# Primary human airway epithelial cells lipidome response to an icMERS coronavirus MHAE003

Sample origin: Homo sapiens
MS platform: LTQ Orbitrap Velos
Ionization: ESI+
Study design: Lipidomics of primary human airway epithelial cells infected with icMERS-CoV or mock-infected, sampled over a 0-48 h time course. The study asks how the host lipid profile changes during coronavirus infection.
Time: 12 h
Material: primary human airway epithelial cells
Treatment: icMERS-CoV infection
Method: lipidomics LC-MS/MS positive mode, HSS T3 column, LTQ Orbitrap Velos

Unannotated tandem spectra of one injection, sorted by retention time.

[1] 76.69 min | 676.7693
ions = {675.7557: 109, 676.3227: 5, 676.3788: 5, 676.4307: 6, 676.4826: 7, 676.5370: 7, 676.5878: 6, 676.7693: 1000, 676.9626: 6, 677.0150: 6, 677.0679: 6}

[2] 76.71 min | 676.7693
ions = {658.9399: 1000}

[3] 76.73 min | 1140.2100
ions = {323.7124: 29, 1080.4016: 81, 1082.5665: 29, 1084.5009: 191, 1092.1829: 31, 1096.3073: 39, 1098.4955: 38, 1104.5254: 100, 1105.5341: 37, 1108.6987: 59, 1110.6475: 57, 1121.6748: 59, 1122.5482: 1000, 1123.2948: 144}

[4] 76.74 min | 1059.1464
ions = {95.1286: 46, 100.9888: 43, 104.1082: 52, 126.9685: 42, 160.1030: 49, 184.0733: 1000, 254.0943: 42, 324.2636: 48, 355.7012: 58, 363.1580: 39, 366.1344: 40, 509.9898: 43, 1041.1412: 74, 1057.6309: 44}

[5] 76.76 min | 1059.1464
ions = {606.9850: 18, 806.8870: 13, 1002.3556: 16, 1003.4077: 12, 1015.0874: 10, 1024.3429: 29, 1040.6082: 49, 1041.4733: 148, 1042.4227: 1000, 1043.4211: 26}

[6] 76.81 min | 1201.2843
ions = {614.8065: 63, 637.0565: 70, 639.8860: 80, 640.7728: 123, 864.1134: 62, 945.3787: 159, 1127.3815: 149, 1145.3176: 784, 1148.8867: 178, 1149.7699: 67, 1150.4828: 89, 1182.6897: 156, 1183.6825: 1000, 1184.6349: 148}

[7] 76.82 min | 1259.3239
ions = {203.8988: 49, 225.0046: 63, 228.1732: 50, 273.0887: 62, 438.3214: 54, 489.1904: 60, 512.1486: 62, 636.6976: 67, 637.7112: 66, 797.6110: 50, 1049.7960: 47, 1091.0078: 73, 1147.0646: 165, 1259.3240: 1000}

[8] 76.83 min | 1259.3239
ions = {637.0092: 106, 637.8945: 91, 664.9910: 50, 666.0201: 57, 698.8966: 48, 1147.6169: 176, 1199.8076: 54, 1201.9703: 75, 1202.9159: 165, 1203.5555: 1000, 1204.6339: 54, 1205.4791: 49, 1241.6555: 358, 1242.6715: 82}

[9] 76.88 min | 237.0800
ions = {116.9681: 362, 134.9786: 40, 152.9890: 15, 195.0361: 1000, 237.0831: 117}

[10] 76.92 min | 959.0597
ions = {646.9847: 228, 647.9233: 137, 929.4115: 65, 940.4185: 148, 941.3501: 586, 942.2880: 1000}

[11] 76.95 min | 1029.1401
ions = {106.9113: 23, 107.0469: 26, 107.9353: 24, 184.0733: 61, 213.8421: 24, 300.3281: 36, 356.3910: 28, 487.9832: 25, 601.7253: 24, 748.5674: 25, 905.6578: 25, 951.4500: 25, 960.2013: 24, 1029.1261: 1000}

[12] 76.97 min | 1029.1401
ions = {826.4501: 51, 828.6936: 55, 940.1611: 51, 969.3434: 182, 970.2993: 53, 973.2587: 64, 985.4563: 77, 987.4098: 56, 994.3726: 105, 998.7889: 81, 999.4486: 111, 1010.6106: 324, 1011.4011: 1000, 1012.4021: 977}

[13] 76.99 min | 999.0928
ions = {659.2138: 34, 659.9274: 46, 687.0455: 54, 901.2325: 77, 939.3499: 82, 940.2483: 47, 941.4115: 138, 942.2917: 212, 955.2178: 51, 963.3149: 95, 964.1666: 120, 965.4995: 31, 981.3209: 1000, 982.4069: 355}

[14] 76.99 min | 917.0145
ions = {282.3161: 17, 296.3316: 40, 300.3264: 168, 301.3300: 17, 328.3580: 16, 338.3784: 38, 339.3824: 5, 352.3943: 74, 353.3973: 10, 356.3893: 323, 357.3925: 44, 899.0043: 41, 900.0097: 20, 917.0164: 1000}

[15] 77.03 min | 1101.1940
ions = {100.9767: 152, 152.8570: 132, 201.1274: 1000, 259.0384: 145, 471.8442: 131, 489.5966: 141, 501.5843: 151, 511.5948: 134, 675.9889: 163, 739.9303: 188, 853.3871: 142, 977.0546: 140, 981.1968: 145, 1080.0259: 159}

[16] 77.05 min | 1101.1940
ions = {560.8340: 105, 596.8699: 88, 649.9282: 115, 663.1469: 81, 682.0277: 92, 850.0521: 126, 919.1145: 102, 1043.0952: 125, 1045.4468: 227, 1046.4501: 108, 1059.0300: 95, 1060.2546: 159, 1084.5607: 1000, 1085.5216: 558}

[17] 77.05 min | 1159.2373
ions = {116.9791: 776, 171.9715: 791, 425.3786: 792, 583.7602: 846, 604.6459: 1000}

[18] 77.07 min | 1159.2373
ions = {794.9812: 93, 879.0890: 90, 1071.4435: 109, 1100.0861: 145, 1102.8799: 148, 1106.5375: 92, 1113.7065: 127, 1120.6022: 106, 1121.7554: 77, 1123.2576: 158, 1126.4824: 171, 1141.3933: 1000, 1142.3353: 91, 1144.6116: 112}

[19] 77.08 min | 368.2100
ions = {132.1738: 1000, 175.9815: 19, 194.2040: 12, 215.2419: 11, 240.2142: 18, 307.7326: 16, 310.3340: 37, 327.2881: 10}

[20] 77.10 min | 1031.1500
ions = {112.9798: 107, 148.9102: 104, 184.0731: 1000, 237.0005: 126, 329.7517: 114, 360.8372: 119, 370.4066: 146, 411.7645: 142, 429.3342: 112, 450.4705: 118, 494.7701: 108, 682.9438: 109, 795.6077: 113, 1013.1042: 209}

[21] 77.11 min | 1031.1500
ions = {593.0946: 75, 657.0880: 64, 663.1180: 174, 881.1431: 103, 933.2911: 132, 934.4012: 66, 946.2169: 67, 971.4243: 292, 975.3153: 76, 995.5024: 87, 1012.5079: 230, 1013.3379: 1000, 1014.4039: 778, 1015.4684: 87}

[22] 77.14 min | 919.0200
ions = {296.3316: 64, 297.3351: 40, 300.3264: 284, 301.3299: 148, 338.3786: 58, 339.3819: 42, 352.3941: 113, 353.3977: 87, 356.3893: 491, 357.3924: 348, 358.3956: 43, 900.0096: 103, 901.0129: 50, 919.0231: 1000}

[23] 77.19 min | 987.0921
ions = {650.9331: 29, 660.9990: 27, 674.9596: 59, 676.1736: 34, 929.5228: 30, 941.2036: 41, 950.9232: 22, 952.1846: 38, 968.2848: 90, 969.3732: 567, 970.3621: 1000, 971.2428: 29}

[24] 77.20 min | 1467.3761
ions = {666.0097: 147, 833.0831: 147, 861.2030: 377, 863.8965: 204, 876.7344: 156, 906.0603: 306, 907.0763: 353, 908.1188: 215, 917.3782: 645, 1411.0038: 197, 1412.8411: 274, 1450.7179: 1000, 1451.6544: 968, 1452.3596: 157}

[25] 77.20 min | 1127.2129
ions = {91.9311: 635, 125.8545: 604, 138.1616: 567, 259.1279: 699, 311.3150: 703, 337.8441: 740, 356.3764: 824, 492.7051: 655, 538.5878: 1000, 844.7397: 617, 859.6868: 690, 1086.5146: 832}

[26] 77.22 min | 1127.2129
ions = {538.8832: 87, 745.0698: 61, 805.0468: 57, 997.4508: 57, 1003.5798: 69, 1013.2679: 68, 1053.4310: 107, 1057.5939: 62, 1067.4916: 67, 1092.6019: 190, 1097.4938: 205, 1109.5658: 1000, 1110.3885: 155, 1118.4683: 64}

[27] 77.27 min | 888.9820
ions = {272.2952: 23, 282.3159: 8, 296.3312: 20, 300.3262: 86, 310.3473: 9, 324.3628: 19, 328.3576: 82, 338.3784: 16, 352.3939: 29, 356.3890: 129, 870.9732: 36, 888.9836: 1000}

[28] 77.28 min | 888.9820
ions = {870.2631: 66, 871.2452: 1000, 872.2468: 333}

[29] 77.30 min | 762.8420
ions = {184.0734: 351, 185.0771: 57, 186.0779: 25, 300.3258: 18, 338.3782: 31, 356.3890: 1000, 506.5693: 12, 744.8344: 11, 762.8459: 362}

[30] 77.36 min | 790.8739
ions = {121.0286: 17, 184.0733: 153, 185.0773: 23, 186.0776: 9, 282.3161: 21, 300.3262: 718, 328.3560: 12, 338.3782: 69, 352.3940: 11, 478.5357: 9, 534.5971: 37, 772.8639: 41, 790.8751: 1000}

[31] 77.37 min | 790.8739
ions = {184.2094: 44, 301.1623: 121, 534.8480: 73, 535.7118: 26, 552.8654: 31, 591.5778: 46, 605.7592: 1000, 660.8107: 27, 697.4788: 28, 703.0887: 42, 730.7675: 28, 747.4891: 32, 773.0021: 421, 774.1324: 344}

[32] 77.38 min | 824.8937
ions = {823.8843: 214, 824.3545: 6, 824.4253: 6, 824.4977: 7, 824.5674: 7, 824.6411: 7, 824.8947: 1000, 825.1412: 7, 825.2136: 8, 825.2827: 7, 825.3577: 8}

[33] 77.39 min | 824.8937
ions = {551.7213: 861, 694.1658: 1000}

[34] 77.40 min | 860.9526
ions = {270.3156: 29, 272.2955: 23, 282.3158: 99, 296.3315: 264, 300.3263: 768, 324.3625: 26, 328.3578: 63, 338.3784: 72, 352.3938: 151, 356.3892: 423, 604.6758: 35, 814.8738: 29, 842.9416: 177, 860.9528: 1000}

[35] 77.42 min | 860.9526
ions = {576.8868: 56, 825.1614: 56, 843.1752: 1000, 844.1927: 398}

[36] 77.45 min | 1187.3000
ions = {144.9180: 958, 160.8638: 858, 257.8605: 808, 425.8985: 877, 544.8915: 848, 945.8040: 1000, 1013.8631: 838, 1155.8564: 981}

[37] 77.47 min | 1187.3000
ions = {606.9214: 107, 607.8407: 154, 665.9290: 121, 1127.7078: 161, 1129.5334: 137, 1131.4036: 146, 1132.4728: 375, 1142.5779: 99, 1150.7450: 118, 1155.4664: 121, 1168.9625: 169, 1169.5801: 1000, 1170.4960: 199, 1172.4481: 111}

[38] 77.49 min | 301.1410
ions = {84.8994: 159, 173.0884: 265, 177.1869: 305, 178.9926: 158, 187.1791: 118, 189.1278: 184, 218.1005: 207, 222.1702: 178, 228.2556: 296, 241.2823: 1000, 243.1649: 259, 255.2863: 705, 258.1901: 116, 259.3009: 368}

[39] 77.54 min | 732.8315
ions = {125.0000: 24, 184.0734: 616, 356.3900: 7, 732.8319: 1000}

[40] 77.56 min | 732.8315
ions = {184.1264: 1000, 185.1360: 94, 496.8171: 43, 547.5784: 74, 591.8412: 121, 647.7620: 63, 672.3346: 56, 673.1329: 63, 673.9133: 89, 674.9012: 74, 697.8402: 54, 714.7916: 355, 715.8160: 464, 716.8254: 86}

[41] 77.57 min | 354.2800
ions = {103.1163: 1000, 118.1208: 274, 118.9819: 13, 175.1447: 700, 176.0025: 29, 269.1266: 10, 294.3393: 18, 312.3268: 17, 337.3852: 414}

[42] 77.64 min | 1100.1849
ions = {106.9139: 41, 145.1701: 35, 145.1767: 35, 184.0719: 43, 313.3274: 32, 689.0317: 39, 935.7144: 38, 1046.9646: 36, 1083.2014: 51, 1100.1700: 1000}

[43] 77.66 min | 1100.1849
ions = {606.8535: 12, 971.4658: 13, 1003.4121: 17, 1004.5187: 12, 1021.7363: 12, 1041.2144: 30, 1043.4272: 20, 1048.5455: 11, 1066.5780: 28, 1082.5818: 68, 1083.4941: 111, 1084.4637: 1000, 1085.2261: 32}

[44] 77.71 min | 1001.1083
ions = {140.1439: 61, 169.1702: 31, 211.9931: 27, 298.3092: 58, 309.9803: 28, 378.9874: 31, 455.1422: 32, 617.5395: 30, 795.1111: 30, 819.3237: 34, 875.5903: 28, 971.0721: 39, 983.1135: 42, 1001.0948: 1000}

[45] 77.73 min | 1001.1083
ions = {300.7100: 59, 388.2003: 46, 575.7534: 65, 606.7799: 58, 703.0520: 54, 818.3552: 49, 885.8571: 71, 941.3378: 121, 955.2767: 108, 958.2549: 53, 966.3046: 60, 971.4230: 107, 983.3539: 1000, 984.5275: 283}

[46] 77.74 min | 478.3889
ions = {123.1536: 120, 268.2975: 104, 339.7892: 90, 361.3819: 104, 393.3726: 135, 415.3819: 261, 417.6611: 92, 418.4897: 267, 420.4953: 354, 435.5208: 94, 443.3390: 313, 450.8300: 108, 461.4822: 1000, 470.1048: 124}

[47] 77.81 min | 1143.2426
ions = {595.9036: 72, 695.8535: 88, 808.9243: 199, 891.8992: 145, 897.3872: 79, 1023.5854: 72, 1083.2631: 144, 1087.3219: 130, 1099.3196: 170, 1103.5966: 102, 1125.6322: 1000, 1126.5751: 649, 1127.5745: 91, 1134.5111: 154}

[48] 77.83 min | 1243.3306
ions = {120.9230: 782, 278.2339: 760, 313.6853: 773, 398.1402: 797, 400.2845: 811, 524.1887: 737, 550.8967: 881, 626.5671: 784, 683.1046: 866, 715.1242: 851, 719.6465: 790, 944.2179: 929, 1155.9885: 856, 1159.9585: 1000}

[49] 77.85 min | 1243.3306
ions = {639.0017: 111, 665.1378: 94, 848.2706: 85, 1183.7921: 144, 1187.3959: 263, 1191.7711: 223, 1195.4060: 94, 1198.6655: 131, 1199.5510: 118, 1206.4957: 98, 1208.1656: 117, 1209.4999: 112, 1225.5537: 1000, 1226.8032: 253}

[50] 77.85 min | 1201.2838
ions = {102.9142: 802, 109.1004: 789, 133.0553: 789, 152.9792: 783, 307.8827: 980, 359.1957: 866, 359.3836: 863, 457.6637: 836, 529.3956: 923, 648.6322: 936, 657.4283: 937, 789.1583: 926, 892.9698: 1000, 1125.3660: 992}

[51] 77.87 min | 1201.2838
ions = {624.7574: 86, 638.8251: 100, 640.8062: 95, 642.7119: 106, 828.2153: 87, 863.2386: 101, 1133.3125: 96, 1141.8685: 152, 1165.4425: 137, 1173.6918: 127, 1182.8943: 228, 1183.6118: 1000, 1184.4772: 228, 1186.5398: 277}

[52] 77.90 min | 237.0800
ions = {116.9682: 365, 134.9786: 39, 152.9892: 15, 195.0361: 1000, 237.0831: 121}

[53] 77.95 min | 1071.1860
ions = {155.0256: 28, 174.7872: 32, 267.2985: 32, 308.3011: 31, 320.0948: 32, 471.5057: 28, 665.7326: 48, 672.2482: 29, 689.3442: 31, 729.3437: 32, 809.0495: 36, 969.4002: 34, 1053.1571: 57, 1071.1816: 1000}

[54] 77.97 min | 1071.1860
ions = {815.1505: 68, 874.1902: 83, 930.1505: 69, 1010.8347: 103, 1011.6849: 70, 1012.4304: 98, 1025.4072: 82, 1036.4545: 136, 1039.4510: 61, 1052.5046: 311, 1053.5712: 1000, 1054.4299: 776, 1055.4717: 106, 1063.0769: 67}

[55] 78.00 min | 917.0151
ions = {282.3158: 13, 296.3316: 28, 300.3263: 113, 328.3587: 12, 338.3784: 30, 352.3940: 56, 356.3892: 251, 899.0045: 42, 917.0161: 1000}

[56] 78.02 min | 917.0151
ions = {352.6697: 117, 899.3480: 1000, 900.3180: 400}

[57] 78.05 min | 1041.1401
ions = {97.1016: 19, 109.1013: 18, 114.0911: 31, 171.1487: 30, 184.0729: 26, 315.1091: 15, 422.2680: 16, 541.9348: 21, 577.5119: 19, 720.9059: 20, 895.8828: 16, 958.3595: 16, 995.4591: 16, 1041.1425: 1000}

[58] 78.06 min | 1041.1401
ions = {715.9468: 105, 772.4685: 68, 871.2112: 68, 901.3730: 76, 943.9437: 75, 981.2744: 166, 983.5854: 206, 984.3857: 276, 999.8934: 101, 1005.3499: 128, 1006.5059: 158, 1009.4938: 151, 1023.3600: 1000, 1024.3917: 525}

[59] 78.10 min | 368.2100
ions = {137.0689: 205, 177.2040: 128, 197.9547: 130, 200.1213: 327, 237.0970: 292, 256.3053: 318, 259.9183: 134, 286.2438: 209, 307.3567: 342, 309.3810: 430, 310.2954: 814, 311.3572: 227, 327.3393: 196, 340.3580: 1000}

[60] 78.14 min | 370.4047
ions = {352.3937: 103, 370.4043: 1000}

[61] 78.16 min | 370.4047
ions = {133.1780: 369, 195.1693: 655, 227.1970: 291, 254.2672: 338, 268.9220: 212, 283.2300: 305, 295.1840: 214, 298.3325: 339, 308.3647: 202, 310.2524: 1000, 311.3817: 416, 312.2814: 841, 328.2162: 584, 329.1811: 758}

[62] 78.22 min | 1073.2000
ions = {106.9615: 330, 130.0051: 315, 184.0730: 1000, 232.2041: 311, 527.4088: 389, 539.6248: 388, 807.4081: 355, 885.4628: 344, 975.0739: 452}

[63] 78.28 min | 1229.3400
ions = {93.9939: 705, 115.1240: 651, 343.9003: 791, 373.7203: 870, 594.0231: 743, 595.9737: 713, 604.8079: 705, 646.7145: 756, 733.2896: 746, 944.3818: 739, 947.9139: 694, 1160.6158: 1000}

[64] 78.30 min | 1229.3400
ions = {606.7634: 109, 652.9334: 295, 665.8481: 106, 668.8055: 185, 1056.7350: 133, 1103.3964: 158, 1144.4595: 206, 1155.5360: 146, 1169.5720: 236, 1171.8784: 289, 1173.4164: 410, 1211.6609: 1000, 1212.6406: 146, 1214.5439: 122}

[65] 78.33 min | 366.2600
ions = {93.8694: 293, 95.0858: 506, 106.9128: 343, 109.1010: 655, 123.1170: 384, 154.1200: 1000, 159.0190: 308, 212.2051: 412, 251.2540: 348, 268.3019: 319, 272.7397: 312}

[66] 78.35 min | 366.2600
ions = {268.3314: 266, 279.3096: 64, 281.3185: 56, 282.7439: 58, 296.2919: 69, 306.3596: 210, 307.1599: 143, 308.2917: 229, 309.1948: 255, 321.9658: 52, 323.3690: 70, 338.3529: 85, 348.3050: 1000, 349.3302: 397}

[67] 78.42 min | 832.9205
ions = {184.1321: 58, 281.1544: 66, 301.2991: 87, 355.2648: 329, 356.4291: 194, 576.9548: 95, 745.3203: 95, 747.8054: 79, 772.8676: 71, 773.7623: 94, 775.0763: 107, 815.1562: 1000, 816.1332: 660, 817.1440: 63}

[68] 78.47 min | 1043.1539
ions = {138.1232: 32, 140.1438: 51, 169.1695: 47, 184.0735: 44, 298.3106: 70, 414.2124: 33, 514.6689: 35, 581.6627: 32, 587.3571: 33, 733.5605: 37, 796.8022: 33, 799.7656: 32, 1025.1398: 56, 1043.1409: 1000}

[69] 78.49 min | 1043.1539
ions = {746.3876: 63, 900.6674: 133, 931.3185: 90, 983.6383: 62, 984.8478: 62, 985.4835: 70, 997.4381: 97, 1000.9241: 86, 1007.1001: 63, 1008.3778: 65, 1009.3013: 78, 1013.5028: 100, 1025.4222: 1000, 1026.3230: 385}

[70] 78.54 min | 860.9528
ions = {773.6021: 85, 774.8853: 48, 800.8175: 59, 801.8663: 53, 803.0574: 51, 843.1937: 1000, 844.1909: 726}

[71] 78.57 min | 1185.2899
ions = {170.0180: 606, 261.0100: 621, 282.8124: 681, 404.9386: 651, 409.4792: 643, 441.1279: 759, 496.8691: 636, 532.2369: 634, 609.4773: 607, 644.6295: 618, 1007.1030: 731, 1106.5376: 651, 1162.7086: 606, 1167.2958: 1000}

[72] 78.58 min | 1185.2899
ions = {607.0613: 109, 943.1462: 86, 963.4230: 86, 1098.0107: 94, 1098.6692: 76, 1127.5182: 95, 1128.6064: 114, 1149.8260: 148, 1150.8899: 113, 1154.9520: 77, 1167.5286: 1000, 1168.6807: 697, 1176.4862: 100, 1183.3903: 77}

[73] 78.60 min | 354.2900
ions = {175.1328: 1000, 266.9576: 12, 293.7530: 11, 295.2763: 25, 296.3480: 20, 310.0901: 12, 312.3139: 21, 338.0865: 41}

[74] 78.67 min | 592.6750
ions = {574.7643: 1000, 575.6324: 815}

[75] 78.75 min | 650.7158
ions = {590.7082: 39, 594.6145: 56, 632.9082: 1000, 633.8428: 142}

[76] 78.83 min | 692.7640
ions = {674.9984: 1000, 676.0005: 821}

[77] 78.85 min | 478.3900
ions = {357.3574: 68, 360.6663: 80, 390.6505: 61, 393.3419: 52, 394.3273: 58, 415.3322: 149, 419.4501: 85, 420.3733: 206, 433.3470: 104, 436.8277: 109, 442.7908: 57, 444.4303: 56, 460.5191: 1000, 461.4962: 450}

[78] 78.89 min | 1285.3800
ions = {544.7915: 370, 612.8485: 284, 638.1764: 347, 680.9742: 767, 961.3822: 361, 1028.7095: 467, 1033.1816: 456, 1227.5674: 973, 1229.7123: 270, 1232.7491: 352, 1242.4744: 374, 1250.5931: 271, 1267.8217: 1000, 1269.8900: 324}

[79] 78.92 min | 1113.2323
ions = {106.9118: 49, 114.0721: 44, 116.0654: 43, 184.0729: 216, 197.1350: 43, 398.8834: 49, 442.0350: 43, 564.1219: 43, 593.8062: 43, 707.5938: 43, 775.8950: 49, 776.8801: 70, 778.3297: 44, 1113.2170: 1000}

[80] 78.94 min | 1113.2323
ions = {762.7157: 84, 861.0247: 154, 909.7828: 92, 949.3470: 73, 983.5511: 74, 1008.6514: 86, 1055.2468: 109, 1069.1155: 76, 1070.2001: 86, 1076.3726: 103, 1083.5981: 235, 1084.8884: 101, 1095.3684: 1000, 1096.5355: 309}

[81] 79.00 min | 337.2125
ions = {123.1100: 280, 140.0290: 183, 173.0450: 135, 179.1804: 616, 207.0988: 145, 207.8318: 127, 222.1613: 266, 223.0622: 241, 253.1526: 205, 277.2758: 1000, 295.3297: 340, 309.3455: 236, 320.3655: 294, 321.0409: 152}

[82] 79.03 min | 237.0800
ions = {116.9681: 361, 134.9786: 39, 152.9890: 14, 195.0361: 1000, 237.0831: 119}

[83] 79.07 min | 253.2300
ions = {99.0709: 17, 138.1753: 665, 139.1811: 292, 140.1524: 308, 153.1762: 435, 182.0168: 152, 193.0409: 76, 195.2431: 151, 236.2893: 1000, 236.9916: 60}

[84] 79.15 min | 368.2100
ions = {132.1454: 1000, 132.9320: 46, 178.2007: 18, 265.3110: 19, 283.2248: 25, 306.3415: 34, 310.2546: 65, 323.3867: 17, 326.3152: 19, 327.1354: 24, 333.4106: 33, 349.3969: 87, 350.3882: 319, 351.3073: 151}

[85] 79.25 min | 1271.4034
ions = {136.0811: 16, 171.2071: 16, 274.7770: 16, 352.3950: 67, 379.8086: 16, 495.9262: 18, 590.6613: 21, 608.6693: 960, 636.7017: 132, 664.7318: 1000, 764.3701: 15, 1063.6505: 17, 1126.8225: 17, 1259.5409: 22}

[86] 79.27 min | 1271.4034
ions = {608.9210: 860, 636.9454: 167, 664.9944: 1000, 665.9048: 20, 678.8614: 10, 693.1992: 12, 695.8751: 14, 711.9633: 13, 1112.2527: 10, 1213.3468: 20, 1216.3081: 18, 1227.5938: 12, 1254.7834: 74, 1255.9413: 13}

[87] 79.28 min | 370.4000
ions = {328.0808: 6, 352.3937: 174, 370.4041: 1000}

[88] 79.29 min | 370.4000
ions = {133.1561: 223, 160.2107: 192, 188.1535: 182, 190.2118: 252, 195.2032: 435, 204.2314: 200, 243.2554: 180, 285.1322: 873, 288.3222: 328, 295.1982: 213, 312.2990: 525, 313.2662: 315, 329.2191: 1000, 354.6528: 226}

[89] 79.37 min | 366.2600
ions = {152.9940: 59, 236.2645: 46, 252.2144: 79, 266.3161: 88, 281.2058: 59, 286.2370: 45, 305.2478: 68, 306.3188: 356, 307.2495: 188, 308.2467: 194, 309.3739: 173, 324.2171: 120, 333.2885: 54, 348.4234: 1000}

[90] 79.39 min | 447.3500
ions = {99.1202: 159, 141.0928: 635, 149.1577: 58, 289.2510: 1000, 306.6833: 43, 307.3566: 271, 343.1734: 29, 351.3788: 24, 363.3808: 46, 388.4236: 31, 389.3992: 65, 429.4983: 328, 430.3731: 102, 431.2120: 384}

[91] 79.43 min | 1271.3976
ions = {606.9565: 218, 695.1610: 157, 709.9523: 258, 738.7762: 88, 747.5782: 90, 1089.7990: 83, 1209.6373: 77, 1211.7413: 156, 1212.7610: 126, 1213.9718: 315, 1216.3857: 564, 1252.6675: 109, 1253.7600: 1000, 1254.4839: 199}
